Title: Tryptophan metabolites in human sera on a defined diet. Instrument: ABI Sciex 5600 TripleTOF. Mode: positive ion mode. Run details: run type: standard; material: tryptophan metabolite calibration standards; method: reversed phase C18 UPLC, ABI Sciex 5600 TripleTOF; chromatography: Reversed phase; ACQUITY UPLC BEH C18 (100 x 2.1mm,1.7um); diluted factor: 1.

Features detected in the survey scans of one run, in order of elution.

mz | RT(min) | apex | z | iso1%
163.055 | 9.58 | 1.1e2 | - | -
95.960 | 9.58 | 1.1e2 | - | -
226.207 | 9.58 | 9.8e1 | - | -
215.914 | 9.58 | 9.6e1 | - | -
179.094 | 9.58 | 8.7e1 | - | -
91.017 | 9.58 | 8.3e1 | - | -
88.082 | 9.58 | 8.2e1 | - | -
184.980 | 9.62 | 5.6e1 | - | -
185.113 | 9.78 | 5.4e1 | - | -
95.057 | 9.78 | 4.2e1 | - | -
221.141 | 9.81 | 9.7e1 | - | -
177.074 | 9.81 | 7.6e1 | - | -
132.979 | 9.81 | 7.2e1 | - | -
132.015 | 9.81 | 6.4e1 | - | -
209.963 | 9.81 | 6.4e1 | - | -
142.100 | 9.81 | 6.3e1 | - | -
150.042 | 9.81 | 5.8e1 | - | -
145.063 | 9.81 | 5.0e1 | - | -
107.058 | 9.81 | 4.9e1 | - | -
158.099 | 9.81 | 4.5e1 | - | -
303.922 | 9.85 | 1.2e2 | - | -
209.105 | 9.85 | 1.2e2 | - | -
178.141 | 9.85 | 8.3e1 | - | -
275.192 | 9.85 | 8.1e1 | - | -
191.128 | 9.85 | 6.6e1 | - | -
80.002 | 9.85 | 4.4e1 | - | -
112.089 | 9.89 | 1.3e2 | - | -
243.914 | 9.89 | 1.0e2 | - | -
235.194 | 9.89 | 9.4e1 | - | -
137.075 | 9.89 | 9.2e1 | - | -
281.170 | 9.89 | 9.1e1 | - | -
182.100 | 9.89 | 6.3e1 | - | -
61.012 | 9.93 | 1.3e2 | - | -
207.124 | 9.93 | 5.5e1 | - | -
116.937 | 9.93 | 5.5e1 | - | -
128.983 | 9.97 | 2.2e2 | - | -
84.953 | 9.97 | 2.2e2 | - | -
153.143 | 9.97 | 2.1e2 | - | -
116.983 | 9.97 | 1.9e2 | - | -
165.108 | 9.97 | 1.9e2 | - | -
